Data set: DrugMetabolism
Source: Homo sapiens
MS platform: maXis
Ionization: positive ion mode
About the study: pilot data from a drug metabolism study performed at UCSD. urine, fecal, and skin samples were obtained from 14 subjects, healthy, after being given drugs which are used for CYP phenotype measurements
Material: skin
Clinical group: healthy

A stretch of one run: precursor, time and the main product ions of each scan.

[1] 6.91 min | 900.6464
87.0357  25
117.0869  19
157.0962  12
157.1198  21
175.1316  37
206.1405  27
271.1518  14
273.1825  20
294.2061  12
313.2055  16
331.2134  25
389.2509  23
445.2814  11
447.2999  18
457.8058  11
505.3377  24
506.3476  20
524.0155  11
534.3609  13
553.3455  10
563.3796  23
564.3661  14
621.4155  26
622.4135  21
679.4626  51
680.4611  18
737.5007  25
738.5175  14
795.5400  45
854.5780  19
892.6534  16
893.5980  10
897.6665  12
898.1735  11
899.1187  14
900.6474  100

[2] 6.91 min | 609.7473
117.0913  4
147.1223  5
155.0727  5
175.1335  10
193.7758  9
194.1080  4
203.0874  8
214.1174  4
232.1108  6
233.1680  4
261.1342  5
273.1775  4
281.2583  4
290.1515  5
290.8416  4
291.1512  11
319.1848  5
328.6938  6
329.1706  4
337.1075  4
378.7158  6
389.2499  5
423.1842  5
447.2932  9
479.2253  5
505.3347  6
525.3916  4
529.4072  17
567.5812  6
597.9623  5
606.4691  4
607.5262  5
609.7477  100

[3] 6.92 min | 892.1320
99.0751  30
101.0911  40
115.0706  25
117.0877  77
157.1032  25
157.1198  55
159.1371  21
175.1313  79
186.1226  86
206.1381  25
215.1433  72
233.1756  35
244.1647  91
264.1833  18
273.1860  100
291.2211  25
302.2087  70
302.7088  27
311.2174  17
331.2263  48
331.7326  25
360.2485  35
389.2598  42
389.7732  20
418.2903  19
447.2921  56
448.3033  17
505.3341  45
563.3757  46
621.4155  48
679.4656  44
680.4640  19
737.4974  43
738.5038  24
795.5479  36
853.5834  23

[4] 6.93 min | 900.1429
87.0399  11
99.0838  10
101.0922  14
157.1006  11
157.1219  9
158.0992  9
175.1268  12
186.1275  13
195.1483  13
206.1416  9
215.1458  10
233.1738  15
244.1646  16
302.2091  20
389.2558  13
447.2953  21
505.3436  18
533.3984  9
563.3784  12
564.3831  11
621.4191  11
622.4176  10
679.4722  34
680.4766  9
737.4802  12
795.5303  14
796.5446  13
853.5893  21
853.6465  9
892.1597  16
897.6921  9
900.1406  100

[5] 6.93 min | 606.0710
108.0773  48
117.0875  83
155.0810  31
162.9981  31
174.0687  65
175.1327  51
175.2039  28
196.1033  31
204.0884  34
227.1995  53
228.2103  51
232.1175  28
233.1721  54
244.1598  28
249.0711  44
271.8267  34
306.0852  28
309.0962  28
319.1784  100
326.3521  33
357.1992  89
365.1488  36
367.3261  28
380.2448  35
394.2256  28
467.2943  28
468.3159  28
487.3237  29
502.3066  32
530.4006  36
540.0129  33
545.3625  28
576.6954  34
588.8629  35
590.4679  28
603.4300  42

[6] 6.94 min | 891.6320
87.0392  15
99.0754  22
101.0919  28
115.0712  31
117.0863  65
157.1008  19
157.1202  31
159.1364  20
175.1311  51
186.1222  72
206.1370  22
215.1450  70
233.1745  43
244.1646  100
264.1819  17
273.1889  85
302.2057  62
302.7087  34
313.1969  18
331.2297  48
331.7311  16
360.2491  28
389.2616  49
418.2890  16
447.2953  41
505.3394  36
563.3779  42
564.3833  15
621.4177  33
622.4199  15
679.4610  50
680.4598  18
737.5047  49
738.5074  14
795.5486  40
853.5874  26

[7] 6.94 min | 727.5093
115.1108  5
119.0879  5
139.1088  5
173.1549  14
209.1553  5
232.1953  5
269.8740  5
272.1932  5
279.1602  7
301.1432  7
307.0196  5
323.0844  6
323.1376  5
354.1763  4
389.1756  5
412.3754  5
427.8075  5
477.0117  6
496.2696  9
556.7298  5
570.8064  5
603.4153  6
609.3975  6
649.3823  5
659.0303  7
663.4079  8
665.4539  12
685.4316  13
686.4423  5
694.6362  5
723.4688  5
724.4789  15
725.0447  11
725.5299  8
725.5887  15
727.5034  100

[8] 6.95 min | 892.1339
99.0760  32
101.0913  32
115.0704  23
117.0876  84
157.1000  15
157.1205  36
159.1369  20
175.1310  64
186.1222  77
206.1375  25
215.1442  56
233.1758  42
235.1579  17
244.1648  79
273.1852  100
291.2170  14
293.2039  15
302.2078  68
302.7092  18
311.2140  22
331.2262  62
331.7311  23
360.2501  33
389.2626  52
418.2957  18
447.2945  46
476.3309  14
505.3381  48
563.3839  32
619.4034  16
621.4198  43
679.4604  46
680.4662  18
737.5001  51
795.5407  41
853.5856  25

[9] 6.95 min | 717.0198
101.0912  7
115.1081  49
117.0875  22
173.1530  25
185.1342  16
189.1623  8
205.0518  8
206.1363  7
214.1529  41
219.0860  7
231.1904  8
243.1742  20
251.1860  8
272.1948  8
272.7035  7
273.1655  7
289.2350  22
299.2384  9
301.2164  9
339.2493  8
371.2354  16
381.3066  7
404.2735  7
485.3341  10
487.3230  10
503.3622  14
562.8785  8
601.4384  11
657.4819  8
663.4614  7
695.2717  9
713.4094  7
713.4802  9
713.5542  100
714.5651  19
715.4573  10

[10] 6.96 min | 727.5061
83.0829  4
146.9103  4
173.0824  5
173.1547  7
228.9952  7
243.1756  11
297.8268  4
306.0567  4
309.2934  4
337.1022  5
362.0685  4
366.1515  4
395.3746  4
397.3833  4
439.2816  5
492.9197  4
497.2820  4
521.4650  4
551.3217  6
553.3309  6
595.5843  4
663.4477  5
664.4431  7
670.9241  4
685.4274  7
710.7761  4
723.4679  6
724.4278  4
724.4673  4
725.0327  10
725.1534  4
725.5016  12
725.5444  15
725.6496  5
725.8317  7
727.5083  100

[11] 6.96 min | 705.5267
87.0427  4
117.0707  7
117.0852  8
127.1456  4
135.1021  4
137.1025  5
165.1633  5
166.1228  4
169.0926  5
173.1479  7
175.1301  15
194.1035  4
195.1509  5
213.1157  6
227.1969  11
233.1759  9
234.1767  4
261.1391  4
262.7076  4
271.8290  5
291.2191  6
312.9542  4
315.2908  4
362.2002  4
365.1398  100
366.1467  14
367.1548  6
379.3098  5
386.2282  4
473.2791  4
562.8478  6
619.3792  4
664.1278  7
687.4913  6
699.0132  5
703.4934  5

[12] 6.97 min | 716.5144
81.0277  34
87.0373  10
95.0548  10
99.0798  11
101.0918  26
115.1088  52
117.0810  11
157.1249  11
159.1330  10
173.1523  52
175.1291  31
185.1330  37
214.1508  64
215.1526  13
225.1530  9
231.1929  19
234.1931  10
243.1775  48
251.0496  10
272.1935  29
272.7047  17
273.1964  11
283.2677  15
291.2130  13
301.7146  10
309.2703  10
330.2431  17
330.7418  17
405.1823  10
425.8077  9
445.3104  10
447.2861  10
618.0104  9
639.5190  14
713.5540  100
714.5551  87

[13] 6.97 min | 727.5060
81.0259  5
102.0986  3
173.1511  6
193.1057  3
214.1549  6
239.1269  4
251.0419  3
271.8280  3
322.2999  3
323.1516  3
337.1037  3
360.8407  4
371.2179  3
411.3593  3
497.2660  3
552.3397  3
553.3543  3
559.4326  3
607.4167  3
609.2841  3
621.0505  4
664.4407  4
665.4599  4
666.4589  5
685.4554  5
687.2120  4
723.4899  4
723.6458  3
724.4894  7
724.5764  3
725.0254  9
725.1544  3
725.4874  7
725.5515  9
725.5914  7
727.5046  100

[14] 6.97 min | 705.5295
95.0758  5
101.0923  7
102.0898  5
108.0809  6
115.1104  18
117.0873  40
133.0981  6
139.0043  5
150.1133  5
166.1252  10
173.1519  28
174.1549  6
175.1286  8
175.1476  7
203.1676  12
227.2032  15
233.1748  15
241.2178  5
273.2430  5
320.7436  5
337.1286  7
349.2605  7
365.1368  100
366.1413  16
379.0536  5
387.2270  5
416.2463  5
525.3323  5
600.4136  5
643.4657  5
656.2791  6
663.6807  6
677.4910  5
688.6951  5
703.1677  5
703.5115  6

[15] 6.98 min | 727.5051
115.1120  4
157.1165  3
185.1306  5
194.7779  4
214.1480  3
231.1964  4
301.2064  3
385.1815  3
408.7571  3
431.3571  4
488.1460  4
496.2723  6
552.3377  4
553.6086  4
632.4371  4
664.4379  6
665.4685  5
682.6288  3
685.4349  8
687.5109  3
693.9715  5
706.7291  3
707.0495  3
707.6755  4
713.3839  3
723.4624  4
724.4343  4
724.4832  11
724.6730  6
724.8056  4
725.0329  13
725.3228  3
725.4760  5
725.5077  5
725.5919  13
727.5113  100

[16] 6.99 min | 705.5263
85.0986  4
101.0920  13
115.1085  25
117.0857  35
156.9364  4
157.1203  4
163.0719  5
173.1523  10
174.1476  12
175.1328  26
197.0389  6
221.1369  5
227.1957  8
227.2108  9
231.2022  5
233.1341  5
233.1720  20
241.1224  5
273.2063  4
302.2092  5
308.2989  7
311.1994  4
311.2917  9
330.1461  4
351.0978  4
365.1356  100
366.1375  26
384.9445  6
405.2722  6
463.3766  5
497.3772  5
500.3928  4
538.0459  6
596.9845  5
606.3583  4
700.7012  6

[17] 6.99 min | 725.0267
101.0928  10
117.0879  10
139.1160  9
167.1090  9
173.1489  11
213.1566  8
234.1599  9
261.1372  8
323.1748  8
355.2745  8
365.8905  7
439.2174  10
440.2319  9
495.2651  25
496.2609  11
499.1760  11
551.2872  8
551.3251  28
607.3864  35
608.3511  9
608.4081  12
616.3578  9
620.9449  8
621.9817  8
637.0064  10
663.4542  100
664.4624  56
665.4572  11
685.4213  28
686.4547  8
702.0161  8
720.1891  8
721.4776  8
722.6085  10
723.4777  91
725.0308  25

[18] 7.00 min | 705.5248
101.0922  5
115.1080  16
116.1114  4
117.0854  28
125.1296  4
135.1171  5
159.1409  8
173.1522  16
175.1349  11
177.1199  5
191.0027  4
192.0283  5
232.1130  5
232.1890  5
233.1821  8
239.0891  4
255.2507  6
261.8324  4
291.2205  7
297.2112  5
315.3093  5
344.2164  4
357.2579  6
357.9523  4
365.1355  100
366.1341  15
393.2892  4
465.3407  6
498.4032  6
517.2952  4
562.9820  5
577.3379  4
687.8162  4
702.2775  6
702.5054  6
703.1761  5

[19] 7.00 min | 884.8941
79.0633  8
99.0763  30
101.0916  19
108.0773  14
115.0726  27
117.0861  65
137.1034  14
157.1206  30
166.1231  25
175.1314  100
176.1339  8
195.1488  13
204.1489  14
215.1630  10
217.1008  7
222.0959  8
233.1755  43
234.1786  11
262.1968  25
291.2181  36
291.7172  11
292.2220  10
309.2287  16
321.2375  10
329.2360  8
349.2531  11
367.2690  16
407.3015  7
425.3105  11
465.3433  9
541.3956  7
600.4366  10
657.4755  11
661.4297  7
716.5187  9
884.8988  39

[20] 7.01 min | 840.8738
76.0209  11
99.0789  12
119.0520  13
133.0895  18
147.0459  10
174.0608  19
175.1341  27
184.1013  12
207.1054  18
233.1755  14
234.1161  15
234.9878  11
247.1222  10
255.1982  10
263.1928  21
299.0586  11
311.7354  12
338.2089  11
339.2155  11
443.1728  11
527.0576  11
559.3123  18
570.3245  11
738.5299  12
807.6612  12
827.4888  11
833.0493  12
837.8902  23
838.0067  10
838.4014  30
840.8762  100

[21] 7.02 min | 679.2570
204.1562  2
213.1202  2
283.2693  5
337.1050  50
338.1068  8
365.1371  100
366.1391  22
367.1530  5
418.3247  2
644.0506  2
677.4598  3

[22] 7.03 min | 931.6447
115.0674  6
169.0841  4
175.1339  4
186.1183  4
188.9958  4
212.1024  5
215.1759  4
218.1142  5
219.9996  4
245.2268  5
265.8405  7
283.1449  7
301.1921  5
302.2047  11
344.9335  5
411.2236  4
419.0926  5
448.2722  5
467.3563  4
535.4755  4
564.3909  5
654.1081  5
698.9607  4
875.4568  4
880.4778  5
898.8588  6
911.6280  4
920.6893  5
927.6473  4
929.1187  4
929.1661  13
929.2672  5
929.4391  4
929.5587  4
929.6517  11
931.6405  100

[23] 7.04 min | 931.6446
101.0932  4
157.0777  3
175.1307  4
176.1350  3
186.1157  7
203.0910  5
233.1712  4
235.1539  3
281.1662  4
301.6884  4
302.7058  5
313.1958  4
331.2231  4
387.2153  3
390.2521  5
400.6821  4
446.3156  3
447.2930  4
450.1767  4
471.3094  4
481.0801  3
531.3331  3
621.4192  7
649.1728  3
795.5518  5
826.0242  3
876.1328  4
891.6958  3
908.2985  4
921.6812  3
927.6796  4
928.1669  5
929.1778  12
929.5984  5
929.6660  17
931.6439  100

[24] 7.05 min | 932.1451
99.0749  3
115.0708  2
117.0862  3
175.1375  2
186.1154  2
198.0027  2
227.1533  2
233.1761  2
244.1663  2
273.1918  2
387.2333  3
447.2887  2
501.4124  2
533.3904  2
551.3361  2
561.3599  2
563.3819  3
621.4146  2
622.0113  2
735.4626  2
737.5070  2
795.5616  3
803.2305  2
836.0692  2
837.1121  2
852.5851  2
853.5823  2
921.1108  2
927.9522  2
928.1602  3
928.6431  11
929.1658  8
929.6634  13
930.1678  4
930.6327  28
932.1433  100

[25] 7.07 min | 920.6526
99.0753  39
101.0904  49
115.0702  29
117.0874  58
157.1186  73
159.1355  29
175.1322  45
185.1150  31
186.1223  84
215.1456  82
233.1756  47
235.1596  24
244.1651  70
264.1791  24
273.1870  100
301.1984  30
302.2060  43
302.7107  28
331.2333  58
331.7318  26
349.2564  21
360.2528  47
418.2897  44
447.3065  23
505.3298  32
534.8781  32
563.3738  38
621.4083  34
679.4684  42
737.4977  35
793.5192  33
795.5498  36
854.5873  23
916.6172  38
917.1216  75
917.6143  30

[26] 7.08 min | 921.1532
87.0406  25
115.0728  59
117.0881  50
157.1205  51
175.1328  88
186.1225  81
206.1383  34
215.1414  37
233.1731  63
244.1640  66
255.1561  23
273.1882  100
291.2119  25
299.7256  23
302.2105  71
302.7117  22
331.2257  73
360.2467  32
387.2376  22
389.2509  28
445.2796  34
447.3015  42
505.3387  32
561.3542  22
563.3773  50
621.4236  54
679.4577  32
735.4814  24
737.5039  28
738.5143  27
795.5449  31
853.5845  32
911.6262  38
916.6000  32
917.1147  38
917.6254  41

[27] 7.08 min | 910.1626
87.0385  21
99.0766  20
101.0883  12
108.0827  16
115.0718  18
117.0869  57
137.1032  9
157.1198  29
166.1292  24
175.1300  100
176.1414  8
204.1542  34
224.1676  10
231.1607  6
233.1737  52
234.1808  6
251.1960  6
262.1933  21
263.1908  6
271.1871  6
291.2188  29
291.7151  7
300.2209  8
309.2322  10
320.2350  8
331.2455  6
349.2557  6
378.2812  13
425.3040  8
436.3094  6
438.3288  6
465.3399  7
541.3948  7
599.4426  12
715.5075  7
722.0134  6

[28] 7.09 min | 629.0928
108.0842  6
117.0886  16
140.0473  6
146.1122  7
156.0737  5
157.0751  6
175.0882  6
182.0788  6
193.7756  12
217.1029  9
232.1139  13
233.1409  6
247.1509  7
247.8294  7
253.1477  6
262.1321  6
268.1795  6
272.1757  6
290.1544  6
301.1559  7
303.2000  5
322.2264  8
325.2193  6
365.1426  5
415.2313  9
428.6937  6
447.2932  10
621.4143  13
625.4954  48
626.0538  7
626.5012  26
627.5186  13
629.0916  100

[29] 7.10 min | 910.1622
99.0755  26
101.0927  21
108.0822  29
115.0700  45
117.0869  68
137.1035  49
157.1226  27
159.1367  14
160.1351  11
166.1261  43
173.1105  12
175.1313  100
195.1476  40
204.1530  28
215.1653  11
224.1723  17
233.1729  95
262.1982  22
291.2128  45
291.7233  13
300.2238  11
309.2242  9
320.2397  31
320.7442  14
331.2419  10
349.2595  19
367.2708  13
378.2724  9
407.2958  12
425.3045  17
465.3390  9
599.4307  10
657.4745  10
715.5609  12
774.5888  10
907.5984  11

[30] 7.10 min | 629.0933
117.0875  5
155.0785  7
157.1230  5
174.0678  13
175.0683  4
175.0857  4
175.1308  13
197.1944  4
203.0897  4
204.0927  4
213.1218  10
233.1249  5
233.1770  5
261.1357  6
301.1360  4
358.2087  6
416.7697  4
429.2847  5
447.2979  4
470.7688  4
496.3310  4
497.3456  4
583.5137  4
613.4129  4
619.8953  5
621.4252  5
625.4979  29
625.5800  5
626.3198  6
626.5031  22
627.5172  4
629.0934  100

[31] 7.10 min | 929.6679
87.0375  15
101.0931  17
115.0708  28
117.0913  47
173.1027  17
175.0225  16
175.1389  17
186.1225  54
197.1151  22
206.1367  15
233.1828  26
243.1749  17
273.1862  59
331.2072  23
377.2802  17
390.2491  21
393.4842  17
419.9855  18
447.3059  40
505.3328  53
563.3730  40
621.4215  40
679.4545  30
680.4634  50
737.5049  21
738.5070  34
795.5332  21
796.5532  16
853.5312  16
853.5969  38
854.5880  28
883.5920  17
906.2378  16
922.1831  16
926.6237  24
929.6649  100

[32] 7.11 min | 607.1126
87.0399  24
99.0754  14
108.0817  99
115.0726  16
117.0877  100
135.0976  9
137.1033  39
157.1190  27
166.1261  8
175.1338  88
176.1348  21
195.1450  10
199.1462  5
224.1689  6
233.1763  46
234.1325  6
234.1748  5
238.1382  6
250.0267  6
251.1880  8
252.1853  9
291.2157  27
292.2191  7
309.2212  14
337.0967  10
366.1393  7
367.2726  11
407.3038  9
426.3205  10
465.3461  6
483.3551  7
507.4555  8
548.3197  6
563.2429  5
605.3992  7
605.5630  8

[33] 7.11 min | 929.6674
87.0389  19
117.0853  29
159.1541  21
186.1221  46
234.1766  19
270.7008  22
331.2291  24
389.2415  25
447.2961  67
503.3183  21
505.3429  33
505.3756  20
506.3735  18
563.3820  90
564.3827  19
621.4200  70
622.4155  30
677.4357  19
678.4538  20
680.4686  38
737.5040  56
738.5060  27
795.5435  44
808.7915  19
853.5749  30
854.5842  23
911.6365  22
919.8647  19
926.1869  23
927.1943  22
928.1660  19
929.6706  100

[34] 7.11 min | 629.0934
99.0756  7
137.1079  4
175.0925  4
186.1223  4
193.7731  6
213.7824  4
215.1369  4
215.1626  5
232.1168  6
232.7974  4
244.1658  6
247.0456  4
248.1658  5
267.1771  7
290.1589  6
319.1740  4
344.8936  4
365.1483  4
378.2315  6
387.7390  5
425.1821  4
467.3101  5
505.3309  6
539.2549  4
574.0221  4
583.3929  6
597.3132  5
621.4239  5
622.4206  4
625.5060  19
626.0468  4
626.2863  4
626.4976  12
627.4544  4
627.4976  6
629.0925  100

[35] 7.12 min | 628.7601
87.0406  6
99.0755  3
115.0740  5
117.0855  8
137.1048  4
157.1192  4
166.1278  3
175.0691  3
175.1301  12
193.7718  13
213.1186  6
214.1179  7
233.1756  7
290.1514  3
291.1504  3
313.2061  3
325.2274  3
328.1874  4
329.6783  3
357.1985  6
358.1991  4
386.7388  3
423.1834  3
467.3085  4
497.3446  3
525.3537  3
563.3741  5
621.4074  6
625.0540  5
625.5009  12
626.5179  10
628.7598  100

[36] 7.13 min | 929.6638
99.0768  13
101.0925  14
115.0704  12
158.1052  19
175.1345  34
215.1451  17
233.1780  20
236.1681  15
243.1924  12
244.1704  15
262.1922  15
273.1997  11
389.2578  14
390.2581  12
445.2768  11
447.2900  21
447.8293  11
505.3391  28
534.3754  13
563.3775  19
564.3910  12
621.4181  14
622.4309  18
679.4584  49
680.4601  13
737.5021  25
738.5036  13
739.5118  14
795.5468  29
796.5651  14
853.5885  39
911.6331  15
920.6573  26
926.6693  14
928.1609  20
929.6694  100

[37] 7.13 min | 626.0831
541.0125  3
559.0229  2
622.0251  16
623.0324  100
624.0363  20

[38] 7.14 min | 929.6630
99.0724  8
117.0850  11
129.8692  11
157.1017  8
186.1237  18
206.1367  9
215.1426  8
233.1767  11
244.1662  10
264.1819  9
309.2170  6
311.2084  6
313.1966  6
331.2241  7
389.2491  9
447.2874  15
476.8301  6
505.3389  21
506.3383  6
563.3801  9
564.3770  9
621.4188  21
679.4595  22
737.4860  17
738.5174  11
795.5380  16
796.5401  14
851.5651  7
853.5760  12
911.6321  8
912.6195  16
926.6857  12
927.1904  6
929.6700  100

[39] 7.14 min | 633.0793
79.0595  8
115.0712  13
117.0858  11
146.1070  9
157.1210  9
159.1368  10
163.0060  10
174.0712  8
175.1317  9
213.1235  13
233.1161  10
233.1737  11
307.1793  12
319.1707  9
357.2029  10
367.1395  10
377.2238  8
389.2551  8
392.9127  8
410.9585  8
423.1825  12
505.3366  14
539.2653  9
563.3829  25
577.5225  8
621.3998  8
629.0964  15
629.4263  100
629.5460  8
629.7662  44
630.0945  22
630.4222  15
630.5582  12
630.7506  8
631.4945  12
633.0828  80

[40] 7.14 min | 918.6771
99.0762  50
101.0924  26
115.0736  27
117.0877  80
157.1012  60
157.1194  44
159.1357  25
175.1289  75
186.1223  100
206.1391  26
215.1460  40
233.1729  59
244.1652  76
273.1870  80
291.2183  24
293.1985  24
302.2057  67
322.2218  26
331.2263  54
360.2520  29
389.2442  42
447.2961  67
505.3333  55
563.3718  72
621.4208  75
622.4196  43
679.4650  84
680.4572  31
735.4830  31
737.5075  73
738.5004  40
795.5448  52
853.5836  55
854.5822  25
911.6318  53
917.1232  23
